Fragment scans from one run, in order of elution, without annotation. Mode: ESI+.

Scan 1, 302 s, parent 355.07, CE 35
267.04; 1000 | 336.91; 236
284.80; 155 | 354.74; 41
339.08; 34

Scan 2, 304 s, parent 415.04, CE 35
327.10; 1000 | 396.88; 939
414.91; 126 | 397.98; 94
378.81; 86 | 370.97; 59
345.04; 54 | 320.85; 53
344.44; 48 | 399.05; 47

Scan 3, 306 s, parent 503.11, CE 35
484.76; 1000 | 281.03; 323
466.74; 257 | 485.86; 141
414.96; 97 | 503.48; 56
457.88; 47 | 408.89; 42
221.09; 31 | 458.67; 29

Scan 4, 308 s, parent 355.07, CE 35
267.00; 1000 | 336.88; 230
284.91; 100 | 339.08; 32
354.74; 27

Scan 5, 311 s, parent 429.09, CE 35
410.89; 1000 | 341.07; 910
392.81; 189 | 374.95; 176
411.92; 156 | 358.58; 128
409.99; 82 | 408.74; 67
428.87; 66 | 334.89; 51

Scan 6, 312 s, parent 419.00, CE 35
400.89; 1000 | 402.95; 127
418.90; 53 | 401.94; 46
374.95; 45 | 324.90; 41
330.16; 27 | 399.04; 27
390.95; 26 | 382.96; 24

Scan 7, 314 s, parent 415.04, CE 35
327.05; 1000 | 396.83; 853
414.80; 184 | 344.64; 96
370.89; 85 | 399.18; 76
397.96; 74 | 321.05; 66
386.92; 37 | 379.16; 34

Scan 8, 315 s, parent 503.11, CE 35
484.82; 1000 | 281.04; 207
466.87; 125 | 502.90; 116
456.82; 99 | 415.10; 87
485.99; 83 | 458.84; 73
484.14; 60 | 439.95; 49

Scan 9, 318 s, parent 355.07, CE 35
266.98; 1000 | 336.86; 256
284.90; 116 | 338.96; 48
354.73; 32 | 337.90; 27
311.01; 23

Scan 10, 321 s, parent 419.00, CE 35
400.87; 1000 | 402.93; 156
418.86; 105 | 382.91; 59
399.05; 45 | 401.83; 43
375.02; 40 | 329.85; 24
360.87; 21

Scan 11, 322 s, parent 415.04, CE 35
327.06; 1000 | 396.93; 759
414.77; 105 | 397.84; 67
344.56; 63 | 378.86; 53
396.03; 50 | 370.91; 49
387.02; 31 | 369.02; 30

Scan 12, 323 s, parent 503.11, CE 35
484.80; 1000 | 281.15; 271
485.88; 127 | 502.74; 120
466.94; 115 | 415.00; 103
456.89; 83 | 482.90; 71
458.28; 58 | 466.22; 50

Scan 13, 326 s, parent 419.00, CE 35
400.92; 1000 | 403.01; 130
418.67; 75 | 382.94; 48
374.81; 44 | 330.01; 35
401.84; 34 | 329.07; 26
324.79; 25 | 398.97; 24

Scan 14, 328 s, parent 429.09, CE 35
341.06; 1000 | 410.84; 927
374.89; 134 | 428.81; 131
411.88; 110 | 358.32; 51
409.04; 51 | 385.01; 43
401.16; 42 | 382.87; 39

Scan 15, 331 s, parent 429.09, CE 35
410.78; 1000 | 341.05; 876
411.78; 153 | 392.88; 105
374.72; 96 | 428.78; 78
391.01; 60 | 384.89; 55
385.90; 39 | 393.95; 38

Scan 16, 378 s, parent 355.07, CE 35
267.01; 1000 | 336.88; 261
284.80; 131 | 339.06; 59
354.87; 44 | 310.88; 22

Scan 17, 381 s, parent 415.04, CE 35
326.96; 1000 | 396.83; 955
414.84; 136 | 370.89; 72
397.81; 54 | 343.94; 51
399.06; 49 | 379.08; 46
395.01; 45 | 344.87; 45

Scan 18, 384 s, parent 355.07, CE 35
267.06; 1000 | 336.87; 266
284.90; 156 | 339.09; 60
354.86; 30 | 337.88; 26

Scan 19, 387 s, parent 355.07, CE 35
266.95; 1000 | 336.89; 305
284.92; 155 | 339.16; 62
354.84; 41 | 310.98; 21

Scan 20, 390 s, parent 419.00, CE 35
400.95; 1000 | 402.93; 77
372.96; 45 | 330.07; 44
419.01; 42 | 401.96; 30
375.24; 24 | 399.06; 24
383.03; 24 | 324.84; 22

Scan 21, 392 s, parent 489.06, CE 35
470.74; 1000 | 401.00; 392
452.80; 135 | 471.69; 73
444.84; 64 | 460.79; 62
450.92; 54 | 447.90; 37
468.83; 33 | 432.77; 31

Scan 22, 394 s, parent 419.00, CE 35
400.82; 1000 | 403.07; 102
418.86; 80 | 401.83; 63
374.98; 30 | 330.14; 29
382.90; 25 | 372.86; 24

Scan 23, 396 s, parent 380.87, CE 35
362.92; 1000 | 362.02; 378
380.82; 154 | 336.92; 89
363.98; 69 | 335.16; 58
360.88; 57 | 344.24; 46
344.91; 42 | 353.02; 42

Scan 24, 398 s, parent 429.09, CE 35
341.04; 1000 | 410.95; 563
392.92; 151 | 374.88; 148
410.33; 136 | 411.88; 94
428.71; 52 | 358.92; 46
358.32; 42 | 311.66; 29

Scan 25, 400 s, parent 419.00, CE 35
400.95; 1000 | 402.92; 211
401.99; 41 | 400.25; 36
419.14; 36 | 328.28; 26
398.93; 26 | 330.04; 25
374.41; 20

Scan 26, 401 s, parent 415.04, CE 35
327.06; 1000 | 396.88; 752
414.79; 123 | 344.55; 114
398.98; 54 | 395.03; 50
378.92; 50 | 370.72; 44
396.19; 40 | 319.05; 29

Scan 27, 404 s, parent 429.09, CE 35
341.03; 1000 | 410.88; 518
358.40; 63 | 428.80; 36
411.91; 35 | 388.01; 35
408.85; 27 | 392.92; 26
359.06; 26 | 374.85; 24

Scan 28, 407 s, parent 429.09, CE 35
341.02; 1000 | 410.80; 341
358.49; 112 | 411.90; 88
428.93; 47 | 367.05; 42
401.00; 21 | 365.46; 21
398.89; 21 | 385.05; 20

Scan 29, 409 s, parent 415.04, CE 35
326.93; 1000 | 396.87; 254
344.80; 76 | 399.31; 47
396.21; 29 | 398.07; 28
327.55; 21 | 414.84; 21

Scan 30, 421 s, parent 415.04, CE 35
327.05; 1000 | 397.10; 105
344.61; 65 | 399.05; 22

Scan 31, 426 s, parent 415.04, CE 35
327.09; 1000 | 344.75; 91
399.10; 89 | 396.86; 82
395.42; 28

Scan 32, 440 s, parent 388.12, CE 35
208.03; 1000 | 226.10; 759
369.89; 706 | 203.05; 396
387.92; 146 | 370.96; 78
360.04; 73 | 328.16; 64
208.92; 64 | 327.31; 49

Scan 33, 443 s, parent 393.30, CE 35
375.01; 1000 | 376.09; 334
356.94; 284 | 334.99; 102
348.50; 96 | 349.79; 96
308.86; 96 | 297.61; 86
307.57; 76 | 334.23; 70

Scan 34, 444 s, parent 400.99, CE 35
385.04; 1000 | 386.07; 269
383.11; 239 | 384.44; 182
382.25; 79 | 357.04; 25
380.77; 21 | 356.17; 21
309.97; 21

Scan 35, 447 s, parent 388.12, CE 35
370.02; 1000 | 208.09; 889
226.17; 850 | 203.08; 495
371.06; 322 | 328.24; 216
351.63; 120 | 369.09; 114
310.99; 112 | 302.87; 102

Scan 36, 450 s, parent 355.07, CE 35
267.00; 1000 | 285.00; 117
336.94; 101 | 339.13; 35

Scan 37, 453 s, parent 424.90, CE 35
158.97; 1000 | 406.98; 374
331.03; 202 | 406.13; 114
380.87; 49 | 311.08; 45
330.41; 41 | 329.45; 37
404.37; 37 | 309.97; 36

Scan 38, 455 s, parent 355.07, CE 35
267.03; 1000 | 284.95; 127
336.80; 90 | 339.14; 28

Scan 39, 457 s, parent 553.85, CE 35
535.88; 1000 | 535.03; 441
439.73; 336 | 459.04; 319
416.98; 217 | 438.79; 203
159.09; 194 | 536.79; 161
457.73; 114 | 510.17; 112

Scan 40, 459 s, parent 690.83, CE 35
672.81; 1000 | 576.89; 669
555.00; 387 | 671.82; 334
596.97; 330 | 611.05; 218
575.85; 197 | 549.15; 178
593.60; 176 | 554.37; 155

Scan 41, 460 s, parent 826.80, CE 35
690.86; 1000 | 689.61; 468
712.80; 239 | 560.66; 159
732.91; 157 | 808.79; 124
732.15; 74 | 711.90; 70
708.53; 56 | 702.81; 50

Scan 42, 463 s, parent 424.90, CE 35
158.98; 1000 | 406.91; 277
330.98; 111 | 405.90; 78
381.14; 63 | 407.85; 52
311.00; 42 | 330.29; 38
311.89; 36 | 382.54; 34

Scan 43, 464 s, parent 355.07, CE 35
267.01; 1000 | 285.05; 98
336.93; 48 | 339.04; 28
284.41; 23 | 260.99; 20

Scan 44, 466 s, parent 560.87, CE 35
542.95; 1000 | 447.01; 599
424.97; 452 | 542.24; 437
423.96; 435 | 467.00; 369
465.94; 182 | 464.21; 144
446.19; 120 | 539.71; 120

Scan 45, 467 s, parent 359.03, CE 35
340.90; 1000 | 269.45; 79
271.12; 74 | 358.68; 70
270.27; 59 | 264.95; 54
287.75; 46 | 326.93; 42
286.88; 39 | 314.92; 35

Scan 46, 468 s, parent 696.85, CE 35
560.96; 1000 | 582.91; 244
560.31; 157 | 678.94; 133
678.07; 73 | 602.99; 58
581.69; 56 | 696.62; 25
638.98; 22 | 652.07; 21

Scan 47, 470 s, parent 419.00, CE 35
401.04; 1000 | 402.91; 316
324.90; 196 | 400.32; 163
304.85; 139 | 402.00; 58
330.14; 58 | 324.06; 56
375.06; 44 | 328.25; 33

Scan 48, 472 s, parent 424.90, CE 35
158.91; 1000 | 407.07; 242
406.34; 208 | 330.87; 118
381.06; 70 | 425.09; 39
311.15; 35 | 362.27; 30
330.11; 25 | 289.17; 25

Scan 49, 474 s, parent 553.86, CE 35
535.82; 1000 | 534.85; 468
458.97; 404 | 439.00; 315
440.00; 266 | 417.03; 250
158.95; 224 | 536.86; 177
459.93; 162 | 417.92; 154

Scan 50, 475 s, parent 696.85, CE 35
560.89; 1000 | 582.89; 78
678.85; 59 | 581.89; 37
677.48; 28 | 602.98; 21

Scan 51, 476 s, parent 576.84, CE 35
558.93; 1000 | 557.90; 561
462.95; 427 | 483.00; 289
440.78; 236 | 444.97; 191
482.00; 186 | 461.80; 116
355.89; 106 | 532.14; 103

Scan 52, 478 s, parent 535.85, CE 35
421.89; 1000 | 439.84; 182
517.86; 129 | 519.04; 108
516.92; 80 | 439.18; 67
520.06; 57 | 398.84; 43
521.01; 35 | 491.02; 26

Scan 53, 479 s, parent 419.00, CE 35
401.05; 1000 | 324.94; 300
403.06; 138 | 304.97; 133
402.39; 98 | 330.10; 45
418.68; 34 | 386.93; 27
342.48; 24 | 373.01; 23

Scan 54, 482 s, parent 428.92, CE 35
159.00; 1000 | 336.94; 402
342.01; 268 | 295.01; 234
412.89; 214 | 342.97; 198
316.88; 187 | 340.96; 100
411.90; 48 | 334.93; 41

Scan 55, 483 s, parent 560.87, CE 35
542.77; 1000 | 466.92; 583
424.27; 456 | 541.87; 412
424.99; 285 | 445.87; 258
466.01; 214 | 543.56; 212
158.95; 190 | 498.68; 184

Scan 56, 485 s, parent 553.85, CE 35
535.87; 1000 | 534.97; 826
438.91; 462 | 439.89; 428
459.99; 421 | 536.59; 418
417.47; 375 | 158.92; 340
509.22; 249 | 458.70; 189

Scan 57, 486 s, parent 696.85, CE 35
560.88; 1000 | 560.25; 169
678.68; 133 | 582.91; 131
602.91; 78 | 679.80; 63
582.30; 51 | 600.80; 45
599.41; 42 | 677.77; 30

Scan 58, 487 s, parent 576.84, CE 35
558.97; 1000 | 462.83; 937
558.03; 839 | 559.77; 750
482.78; 708 | 440.98; 302
439.79; 199 | 532.20; 193
535.82; 175 | 576.95; 165

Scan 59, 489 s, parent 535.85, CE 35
421.89; 1000 | 439.74; 329
518.00; 257 | 519.11; 175
517.12; 163 | 420.87; 153
441.79; 75 | 490.75; 73
521.21; 67 | 399.93; 60

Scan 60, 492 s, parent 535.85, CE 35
421.93; 1000 | 439.73; 326
518.81; 264 | 517.82; 250
516.92; 214 | 421.25; 167
520.02; 90 | 521.03; 80
441.02; 76 | 441.87; 60

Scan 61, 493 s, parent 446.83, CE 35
428.74; 1000 | 332.89; 517
352.98; 148 | 164.99; 142
429.90; 139 | 310.99; 121
366.41; 115 | 403.02; 110
367.07; 103 | 174.92; 69

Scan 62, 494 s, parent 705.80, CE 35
688.58; 1000 | 593.00; 834
592.19; 549 | 662.27; 461
570.91; 449 | 569.65; 353
689.50; 265 | 626.83; 230
674.60; 205 | 657.69; 167

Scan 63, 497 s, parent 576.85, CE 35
558.88; 1000 | 558.01; 585
463.02; 417 | 535.66; 373
576.64; 357 | 482.81; 351
440.95; 348 | 559.72; 344
461.91; 232 | 479.40; 207

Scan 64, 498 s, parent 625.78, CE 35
607.82; 1000 | 606.80; 833
530.90; 696 | 510.76; 678
608.81; 669 | 511.80; 633
489.94; 326 | 544.90; 266
528.58; 240 | 488.99; 239

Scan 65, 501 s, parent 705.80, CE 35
592.79; 1000 | 612.75; 447
570.98; 415 | 688.99; 367
688.21; 353 | 689.95; 271
591.90; 255 | 645.30; 240
665.84; 216 | 569.20; 185

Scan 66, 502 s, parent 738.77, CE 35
720.62; 1000 | 623.75; 896
624.83; 835 | 603.04; 819
601.98; 715 | 644.51; 531
721.52; 367 | 591.00; 346
662.96; 332 | 643.41; 255

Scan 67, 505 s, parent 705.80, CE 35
688.81; 1000 | 592.89; 894
591.73; 438 | 612.83; 403
674.67; 393 | 570.87; 391
569.78; 340 | 687.87; 252
424.88; 183 | 689.65; 182

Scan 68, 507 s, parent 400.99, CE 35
384.97; 1000 | 382.86; 264
386.00; 252 | 384.01; 107
286.80; 73 | 306.98; 71
357.07; 38 | 355.05; 24
360.03; 23

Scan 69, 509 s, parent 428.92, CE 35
336.94; 1000 | 158.97; 620
342.03; 294 | 412.66; 292
316.86; 261 | 294.92; 217
341.16; 200 | 343.09; 179
413.81; 71 | 332.89; 31

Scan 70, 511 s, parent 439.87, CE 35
423.71; 1000 | 421.86; 446
422.76; 381 | 158.95; 296
347.03; 130 | 439.76; 129
326.91; 85 | 399.99; 70
343.14; 43 | 283.05; 29

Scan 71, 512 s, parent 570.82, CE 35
436.90; 1000 | 458.92; 453
554.99; 400 | 554.18; 271
478.61; 253 | 555.88; 221
457.94; 137 | 509.76; 91
485.15; 89 | 493.06; 77

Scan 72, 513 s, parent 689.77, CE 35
596.82; 1000 | 672.27; 996
576.94; 989 | 595.95; 980
554.97; 719 | 673.17; 676
671.18; 409 | 575.85; 363
275.30; 313 | 554.06; 280

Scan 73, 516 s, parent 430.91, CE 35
337.03; 1000 | 158.96; 822
342.08; 530 | 412.91; 287
317.00; 269 | 294.94; 237
336.42; 191 | 343.12; 187
411.88; 149 | 341.05; 98

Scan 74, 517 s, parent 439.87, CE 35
423.92; 1000 | 423.00; 506
159.02; 496 | 421.89; 478
327.00; 156 | 304.97; 99
346.91; 76 | 360.81; 59
381.93; 55 | 426.38; 54

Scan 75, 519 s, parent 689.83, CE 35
672.94; 1000 | 577.02; 545
596.63; 414 | 554.80; 331
646.68; 260 | 595.79; 254
576.35; 194 | 544.16; 149
594.33; 139 | 575.58; 138

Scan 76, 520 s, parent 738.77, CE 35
623.86; 1000 | 624.79; 793
719.74; 751 | 720.92; 693
644.69; 513 | 601.90; 252
466.97; 239 | 603.16; 210
602.54; 193 | 637.18; 182

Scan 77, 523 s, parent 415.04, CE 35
327.01; 1000 | 396.84; 201
300.79; 147 | 397.85; 87
320.97; 75 | 344.96; 70
414.74; 55 | 399.11; 35
370.16; 29 | 318.89; 25

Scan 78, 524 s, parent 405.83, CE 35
387.94; 1000 | 311.88; 794
291.93; 775 | 387.07; 749
389.05; 691 | 310.80; 345
390.09; 266 | 309.81; 261
391.13; 169 | 307.08; 147

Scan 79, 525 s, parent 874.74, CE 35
759.83; 1000 | 780.74; 362
760.87; 354 | 738.91; 271
738.04; 243 | 812.96; 231
842.79; 190 | 856.52; 188
745.13; 130 | 602.02; 123

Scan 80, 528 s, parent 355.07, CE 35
267.07; 1000 | 284.88; 124
337.02; 45 | 339.06; 33

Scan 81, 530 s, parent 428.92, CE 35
158.90; 1000 | 337.05; 846
342.11; 494 | 412.94; 408
343.04; 277 | 294.98; 264
341.05; 210 | 336.45; 203
316.94; 176 | 411.89; 83

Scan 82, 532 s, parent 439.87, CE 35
423.84; 1000 | 421.93; 576
422.89; 526 | 158.89; 470
346.95; 123 | 439.60; 120
327.02; 119 | 326.33; 88
304.97; 67 | 399.97; 52

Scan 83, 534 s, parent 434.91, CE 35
416.88; 1000 | 340.95; 801
320.70; 455 | 415.98; 416
417.83; 227 | 358.58; 129
404.11; 122 | 304.87; 120
406.53; 101 | 392.80; 101

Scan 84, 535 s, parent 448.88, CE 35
430.97; 1000 | 354.85; 692
334.91; 495 | 430.09; 385
280.98; 351 | 313.12; 327
431.96; 293 | 448.90; 257
429.10; 164 | 404.43; 153

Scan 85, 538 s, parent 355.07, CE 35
266.97; 1000 | 284.91; 150
336.94; 60 | 339.07; 40

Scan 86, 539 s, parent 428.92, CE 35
158.89; 1000 | 337.04; 999
342.05; 570 | 343.14; 305
412.87; 281 | 316.77; 257
294.95; 245 | 341.00; 144
336.43; 53 | 294.30; 48

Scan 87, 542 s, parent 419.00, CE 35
400.91; 1000 | 403.04; 282
324.99; 210 | 304.95; 173
330.10; 89 | 401.84; 41
418.83; 39 | 329.03; 30
375.27; 29 | 304.26; 28

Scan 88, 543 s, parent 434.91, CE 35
416.89; 1000 | 340.84; 598
415.74; 236 | 358.90; 199
390.33; 162 | 434.78; 101
299.03; 87 | 319.96; 86
417.83; 84 | 344.32; 72

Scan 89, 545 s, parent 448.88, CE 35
430.93; 1000 | 280.88; 319
334.77; 241 | 430.15; 214
312.95; 198 | 354.72; 144
431.95; 128 | 361.14; 105
350.96; 98 | 347.85; 90

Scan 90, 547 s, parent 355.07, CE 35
267.03; 1000 | 284.94; 107
336.81; 63

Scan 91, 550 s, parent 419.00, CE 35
400.99; 1000 | 304.85; 405
324.79; 229 | 403.13; 219
402.02; 101 | 330.17; 89
418.83; 51 | 330.96; 47
374.50; 29 | 328.94; 20

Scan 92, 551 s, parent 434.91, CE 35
340.92; 1000 | 417.04; 783
416.26; 542 | 339.96; 236
414.93; 145 | 320.64; 134
319.94; 114 | 298.97; 109
394.07; 104 | 435.04; 103

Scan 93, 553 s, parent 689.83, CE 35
595.93; 1000 | 596.90; 947
672.75; 880 | 576.05; 792
672.07; 726 | 576.75; 629
554.88; 515 | 602.93; 278
442.83; 274 | 649.89; 231

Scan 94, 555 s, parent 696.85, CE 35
560.93; 1000 | 678.83; 140
560.12; 104 | 602.81; 99
582.92; 93 | 582.10; 68
652.88; 36 | 677.59; 34
679.72; 27 | 600.85; 25

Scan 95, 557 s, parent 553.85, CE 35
535.12; 1000 | 535.98; 695
439.86; 397 | 459.83; 391
159.09; 262 | 438.78; 237
507.97; 211 | 492.01; 189
458.76; 159 | 537.32; 141

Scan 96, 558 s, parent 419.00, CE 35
400.98; 1000 | 403.09; 285
304.99; 204 | 324.89; 177
401.92; 91 | 329.07; 78
374.83; 49 | 330.11; 46
372.87; 25 | 331.27; 23

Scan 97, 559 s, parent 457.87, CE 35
158.95; 1000 | 439.89; 846
440.86; 334 | 413.71; 273
328.01; 179 | 343.23; 165
439.05; 152 | 363.08; 149
344.07; 134 | 438.35; 122

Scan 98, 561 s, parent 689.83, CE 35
672.28; 1000 | 576.06; 915
672.92; 912 | 596.79; 704
576.95; 662 | 554.99; 567
678.52; 360 | 553.90; 328
593.60; 235 | 629.05; 206

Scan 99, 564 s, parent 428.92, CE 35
159.02; 1000 | 336.96; 535
342.02; 348 | 294.91; 284
413.00; 256 | 343.12; 226
316.98; 193 | 340.99; 146
412.15; 100 | 334.89; 68

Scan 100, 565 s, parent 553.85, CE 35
535.76; 1000 | 438.92; 406
458.74; 315 | 534.67; 309
159.04; 303 | 536.95; 237
418.24; 220 | 553.76; 220
459.95; 189 | 439.97; 171

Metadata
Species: Homo sapiens
Mass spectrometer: Thermo LTQ XL
Preparation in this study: Sweat pooled, frozen, lyophilized; SDS-PAGE in 2 gels (175 ug peptides or 2 ug protein), slices excised, in-gel digested, reversed-phase nanoLC-MS/MS (Easy-Spray PepMap) on LTQ XL.
Fraction: gel slice 9
Method: gel loaded with 175ug_Peptide
Material: sweat
Treatment: exercise on treadmill
This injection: chromatography: Reversed phase; Easy-Spray PepMap 50µm x 150µm, 100Å, 2µm
Title: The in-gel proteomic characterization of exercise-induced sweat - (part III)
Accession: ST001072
